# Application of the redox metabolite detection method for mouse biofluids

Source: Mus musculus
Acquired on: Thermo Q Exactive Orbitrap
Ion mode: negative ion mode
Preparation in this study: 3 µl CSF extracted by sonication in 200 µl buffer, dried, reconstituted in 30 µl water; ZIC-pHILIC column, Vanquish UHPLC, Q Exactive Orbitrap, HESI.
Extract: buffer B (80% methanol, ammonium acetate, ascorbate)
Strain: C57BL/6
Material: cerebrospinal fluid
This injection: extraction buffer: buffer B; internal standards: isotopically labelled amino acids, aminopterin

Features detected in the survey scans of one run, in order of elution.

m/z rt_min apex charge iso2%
224.083 5.56 3.7e4 - -
93.019 5.56 2.4e4 - -
166.066 5.56 1.8e4 - -
141.056 5.59 1.9e4 - -
247.170 5.59 1.5e4 - -
193.072 5.61 4.5e4 - -
134.047 5.61 2.9e4 - -
182.989 5.61 2.9e4 - -
223.134 5.61 2.5e4 - -
201.113 5.61 2.1e4 - -
134.973 5.61 2.0e4 - -
280.207 5.61 1.6e4 - -
313.079 5.61 1.6e4 - -
293.143 5.61 1.6e4 - -
394.966 5.63 4.5e4 - -
313.165 5.63 2.1e4 - -
341.196 5.63 1.7e4 - -
155.002 5.64 4.8e4 - -
300.036 5.64 3.9e4 - -
204.971 5.64 2.1e4 - -
180.034 5.64 1.9e4 - -
319.900 5.64 1.8e4 - -
173.009 5.66 4.9e4 - -
360.889 5.66 3.1e4 - -
93.019 5.66 2.5e4 - -
72.993 5.66 1.9e4 - -
86.025 5.66 1.8e4 - -
151.077 5.66 1.8e4 - -
163.025 5.66 1.8e4 - -
166.958 5.66 1.8e4 - -
85.004 5.66 1.7e4 - -
144.030 5.66 1.7e4 - -
282.911 5.66 1.6e4 - -
223.036 5.66 1.6e4 - -
166.015 5.66 1.5e4 - -
177.041 5.69 8.1e4 - -
233.030 5.69 4.0e4 - -
294.904 5.69 3.9e4 - -
347.062 5.69 2.8e4 - -
213.041 5.69 2.3e4 - -
169.018 5.69 2.0e4 - -
197.958 5.69 1.9e4 - -
192.103 5.69 1.7e4 - -
125.036 5.69 1.5e4 - -
203.020 5.71 4.5e4 - -
400.869 5.71 2.3e4 - -
297.917 5.71 1.8e4 - -
80.012 5.71 1.8e4 - -
140.035 5.71 1.6e4 - -
212.002 5.74 1.8e4 - -
123.045 5.74 1.8e4 - -
186.115 5.74 1.5e4 - -
283.057 5.76 2.6e4 - -
141.056 5.76 2.2e4 - -
194.940 5.76 2.2e4 - -
321.211 5.76 1.9e4 - -
155.010 5.76 1.8e4 - -
227.129 5.76 1.7e4 - -
267.144 5.76 1.7e4 - -
141.019 5.76 1.6e4 - -
119.035 5.79 5.6e4 - -
260.041 5.79 3.0e4 - -
211.025 5.79 2.1e4 - -
243.015 5.79 2.1e4 - -
116.935 5.79 2.0e4 - -
134.973 5.79 2.0e4 - -
173.958 5.79 1.9e4 - -
236.096 5.79 1.9e4 - -
327.036 5.79 1.7e4 - -
116.929 5.79 1.7e4 - -
380.862 5.79 1.6e4 - -
168.013 5.79 1.6e4 - -
186.041 5.81 3.9e4 - -
276.932 5.81 3.7e4 - -
183.103 5.81 2.9e4 - -
257.925 5.81 2.1e4 - -
252.073 5.81 1.8e4 - -
125.024 5.81 1.7e4 - -
180.034 5.81 1.6e4 - -
292.192 5.81 1.5e4 - -
134.049 5.84 3.1e4 - -
167.038 5.84 2.5e4 - -
94.984 5.84 2.2e4 - -
166.023 5.84 1.6e4 - -
74.025 5.84 1.6e4 - -
222.915 5.86 4.2e4 - -
169.087 5.86 4.2e4 - -
77.970 5.86 2.5e4 - -
233.191 5.86 2.0e4 - -
259.921 5.86 1.7e4 - -
191.108 5.86 1.6e4 - -
321.896 5.86 1.5e4 - -
289.056 5.86 1.5e4 - -
232.925 5.89 4.6e4 - -
244.906 5.89 3.8e4 - -
150.017 5.89 3.4e4 - -
336.899 5.89 2.5e4 - -
139.015 5.89 2.4e4 - -
190.010 5.89 2.1e4 - -
132.868 5.89 2.1e4 - -
236.105 5.89 2.0e4 - -
185.057 5.89 1.9e4 - -
166.044 5.89 1.8e4 - -
116.072 5.89 1.7e4 - -
397.227 5.89 1.6e4 - -
251.096 5.89 1.6e4 - -
140.986 5.89 1.6e4 - -
319.899 5.89 1.5e4 - -
250.057 5.91 2.5e4 - -
236.096 5.91 2.4e4 - -
96.970 5.91 1.9e4 - -
126.092 5.91 1.7e4 - -
142.015 5.91 1.6e4 - -
234.932 5.91 1.5e4 - -
206.047 5.91 1.5e4 - -
169.087 5.94 3.3e4 - -
213.143 5.94 2.5e4 - -
312.914 5.94 2.4e4 - -
145.087 5.94 1.7e4 - -
275.088 5.94 1.5e4 - -
268.924 5.94 1.5e4 - -
93.019 5.96 3.8e4 - -
125.036 5.96 2.1e4 - -
136.101 5.96 1.9e4 - -
167.108 5.96 1.8e4 - -
105.056 5.96 1.8e4 - -
229.083 5.99 2.5e4 - -
151.051 5.99 1.9e4 - -
212.002 5.99 1.8e4 - -
163.077 5.99 1.7e4 - -
235.134 5.99 1.6e4 - -
254.015 6.01 8.1e4 - -
207.051 6.01 4.6e4 - -
342.047 6.01 2.8e4 - -
236.005 6.01 2.4e4 - -
311.296 6.01 2.1e4 - -
249.171 6.01 2.0e4 - -
113.097 6.01 1.9e4 - -
372.067 6.01 1.8e4 - -
130.051 6.01 1.8e4 - -
253.145 6.01 1.7e4 - -
275.168 6.01 1.6e4 - -
267.144 6.04 1.9e4 - -
138.942 6.04 1.7e4 - -
321.175 6.04 1.5e4 - -
170.082 6.06 2.0e4 - -
182.989 6.06 1.7e4 - -
102.064 6.06 1.6e4 - -
148.044 6.09 5.7e4 - -
134.047 6.09 4.2e4 - -
112.040 6.09 2.6e4 - -
166.015 6.09 2.5e4 - -
262.153 6.09 2.4e4 - -
86.025 6.09 1.9e4 - -
165.997 6.09 1.9e4 - -
183.139 6.09 1.7e4 - -
125.024 6.09 1.7e4 - -
380.056 6.09 1.6e4 - -
213.150 6.09 1.6e4 - -
74.991 6.11 7.6e4 - -
163.113 6.11 2.7e4 - -
211.134 6.11 2.5e4 - -
187.072 6.14 6.3e4 - -
112.988 6.14 4.0e4 - -
126.020 6.14 3.5e4 - -
232.925 6.14 3.4e4 - -
144.030 6.14 3.3e4 - -
93.019 6.14 3.1e4 - -
114.020 6.14 3.0e4 - -
186.966 6.14 2.9e4 - -
252.938 6.14 2.4e4 - -
116.934 6.14 2.2e4 - -
94.977 6.14 2.2e4 - -
224.028 6.14 2.2e4 - -
136.974 6.14 2.1e4 - -
207.012 6.14 1.8e4 - -
236.106 6.14 1.7e4 - -
394.966 6.14 1.5e4 - -
188.093 6.14 1.5e4 - -
262.978 6.16 5.7e4 - -
143.035 6.16 5.4e4 - -
148.044 6.16 5.0e4 - -
169.087 6.16 3.9e4 - -
125.991 6.16 3.3e4 - -
144.958 6.16 3.2e4 - -
112.012 6.16 2.1e4 - -
113.036 6.16 1.7e4 - -
146.973 6.19 4.5e4 - -
398.043 6.19 2.6e4 - -
361.042 6.19 2.5e4 - -
201.113 6.19 1.9e4 - -
125.061 6.19 1.8e4 - -
112.999 6.19 1.8e4 - -
294.943 6.19 1.7e4 - -
203.083 6.21 3.2e4 - -
190.036 6.21 2.8e4 - -
123.009 6.21 2.0e4 - -
236.096 6.21 1.8e4 - -
152.044 6.21 1.6e4 - -
335.006 6.24 8.7e4 1 -
